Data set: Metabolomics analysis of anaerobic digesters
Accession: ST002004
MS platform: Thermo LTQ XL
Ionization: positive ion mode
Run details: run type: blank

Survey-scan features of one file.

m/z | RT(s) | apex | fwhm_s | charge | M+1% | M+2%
112.895 | 1254 | 2.6e4 | 39 | - | - | -
204.141 | 1254 | 1.3e4 | 30 | - | - | -
356.352 | 1254 | 6.6e3 | 13 | - | - | -
165.109 | 1255 | 2.8e5 | 7 | - | - | -
287.117 | 1255 | 1.2e5 | 249 | - | - | -
114.892 | 1255 | 1.2e4 | 26 | - | - | -
165.965 | 1255 | 1.1e4 | 12 | - | - | -
194.117 | 1255 | 1.0e4 | 13 | - | - | -
480.279 | 1256 | 7.8e3 | 19 | - | - | -
237.978 | 1256 | 7.4e3 | 7 | - | - | -
147.096 | 1256 | 7.1e3 | 6 | - | - | -
164.091 | 1257 | 7.8e3 | 27 | - | - | -
207.159 | 1257 | 6.7e3 | 28 | - | - | -
459.350 | 1257 | 6.1e3 | 14 | - | - | -
212.086 | 1258 | 1.1e4 | 33 | - | - | -
378.321 | 1258 | 7.6e3 | 20 | - | - | -
139.991 | 1258 | 5.5e3 | 13 | - | - | -
81.987 | 1259 | 2.9e4 | 20 | - | - | -
306.263 | 1260 | 1.4e4 | 11 | - | - | -
95.024 | 1260 | 5.6e3 | 9 | - | - | -
164.099 | 1260 | 1.4e4 | 42 | - | - | -
294.929 | 1260 | 9.1e3 | 19 | - | - | -
289.113 | 1260 | 7.3e3 | 9 | - | - | -
218.996 | 1261 | 1.1e4 | 12 | - | - | -
158.996 | 1263 | 4.5e4 | 54 | - | - | -
83.060 | 1263 | 1.0e4 | 31 | - | - | -
321.131 | 1264 | 9.3e3 | 8 | - | - | -
166.116 | 1264 | 7.9e3 | 20 | - | - | -
118.086 | 1265 | 5.1e4 | 36 | - | - | -
277.104 | 1265 | 5.9e3 | 9 | - | - | -
164.106 | 1266 | 7.9e4 | 14 | - | - | -
288.110 | 1266 | 6.8e4 | 297 | - | - | -
167.110 | 1266 | 1.3e4 | 8 | - | - | -
104.107 | 1266 | 1.0e4 | 43 | - | - | -
56.049 | 1266 | 8.0e3 | 32 | - | - | -
77.071 | 1267 | 1.5e4 | 6 | - | - | -
438.379 | 1267 | 7.8e3 | 16 | - | - | -
609.177 | 1267 | 7.1e3 | 10 | - | - | -
237.979 | 1267 | 5.7e3 | 7 | - | - | -
286.120 | 1268 | 1.7e4 | 28 | - | - | -
